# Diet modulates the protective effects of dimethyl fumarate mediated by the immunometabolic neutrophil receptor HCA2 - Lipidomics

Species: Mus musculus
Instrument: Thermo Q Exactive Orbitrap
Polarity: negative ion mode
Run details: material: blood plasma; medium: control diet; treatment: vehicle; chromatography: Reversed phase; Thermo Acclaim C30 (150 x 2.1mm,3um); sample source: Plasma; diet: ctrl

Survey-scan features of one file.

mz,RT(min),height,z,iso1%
1112.819,36.71,1.6e5,-,-
697.887,36.71,1.6e5,-,-
466.938,36.71,1.5e5,-,-
1241.783,36.71,1.5e5,-,-
1248.790,36.71,1.5e5,-,-
765.874,36.71,1.5e5,-,-
690.879,36.71,1.4e5,-,-
1234.778,36.71,1.4e5,-,-
820.892,36.71,1.4e5,-,-
799.868,36.71,1.4e5,-,-
1486.749,36.71,1.4e5,-,-
1540.718,36.71,1.3e5,-,-
731.882,36.71,1.3e5,-,-
956.869,36.71,1.3e5,-,-
684.916,36.71,1.3e5,-,-
1472.735,36.71,1.3e5,-,-
976.846,36.71,1.3e5,-,-
1044.834,36.71,1.2e5,-,-
616.929,36.71,1.2e5,-,-
888.881,36.71,1.1e5,-,-
1038.325,36.71,1.1e5,2,76
752.905,36.71,1.1e5,-,-
1024.857,36.71,1.0e5,-,-
1140.303,36.71,1.0e5,2,78
1316.776,36.71,9.8e4,-,-
1092.844,36.71,9.6e4,-,-
1384.769,36.71,9.6e4,-,-
997.322,36.71,9.5e4,2,166
1174.297,36.71,9.2e4,-,-
1479.738,36.71,9.2e4,-,-
963.327,36.71,9.2e4,-,-
1554.742,36.71,9.0e4,-,-
1310.765,36.71,8.9e4,-,-
1296.803,36.71,8.7e4,-,-
551.785,36.71,8.6e4,-,-
908.858,36.71,8.5e4,-,-
840.870,36.71,7.9e4,-,-
1160.833,36.71,7.8e4,-,-
1364.789,36.71,7.4e4,-,-
1608.707,36.71,6.2e4,-,-
772.882,36.71,6.0e4,-,-
1378.749,36.71,5.6e4,-,-
1622.721,36.71,5.5e4,-,-
548.942,36.71,5.3e4,-,-
1438.741,36.71,5.0e4,-,-
1126.287,36.71,4.4e4,-,-
1265.982,36.71,2.9e4,-,-
452.923,36.78,4.5e5,1,9
316.947,36.78,1.5e5,-,-
902.838,36.78,9.9e4,-,-
834.850,36.78,9.5e4,-,-
782.915,36.78,7.5e4,-,-
918.889,36.78,6.0e4,-,-
740.849,36.78,4.7e4,-,-
1228.816,36.78,4.6e4,-,-
604.872,36.78,4.3e4,-,-
668.842,36.78,3.9e4,-,-
984.840,36.78,3.9e4,-,-
944.815,36.78,3.8e4,-,-
398.951,36.78,3.6e4,-,-
672.860,36.78,3.2e4,-,-
830.838,36.81,2.1e5,-,-
762.850,36.81,2.0e5,-,-
694.863,36.81,1.9e5,-,-
626.875,36.81,1.7e5,-,-
898.826,36.81,1.6e5,-,-
558.887,36.81,1.4e5,-,-
844.855,36.81,8.0e4,-,-
630.887,36.81,8.0e4,-,-
850.902,36.81,6.1e4,-,-
628.891,36.81,5.3e4,-,-
1048.816,36.81,4.3e4,-,-
383.982,36.83,1.8e5,-,-
458.001,36.83,1.5e5,-,-
532.020,36.83,9.1e4,-,-
606.039,36.83,3.6e4,-,-
394.891,36.83,3.3e4,-,-
562.900,36.86,3.4e4,-,-
698.875,36.89,9.3e4,-,-
955.885,36.89,4.9e4,-,-
1023.874,36.89,4.4e4,-,-
887.898,36.89,4.3e4,-,-
1091.861,36.89,4.1e4,-,-
1065.865,36.89,3.9e4,-,-
997.875,36.89,3.8e4,-,-
1159.850,36.89,3.7e4,-,-
1133.852,36.89,3.6e4,-,-
861.898,36.89,3.4e4,-,-
929.886,36.89,3.0e4,-,-
969.902,36.89,3.0e4,-,-
1201.841,36.89,2.9e4,-,-
615.947,36.91,5.3e4,-,-
751.922,36.91,5.0e4,-,-
547.959,36.91,4.9e4,-,-
683.934,36.91,4.7e4,-,-
819.910,36.91,4.4e4,-,-
718.859,36.91,3.5e4,-,-
344.006,36.91,3.1e4,-,-
786.847,36.91,2.8e4,-,-
582.883,36.93,3.9e4,-,-
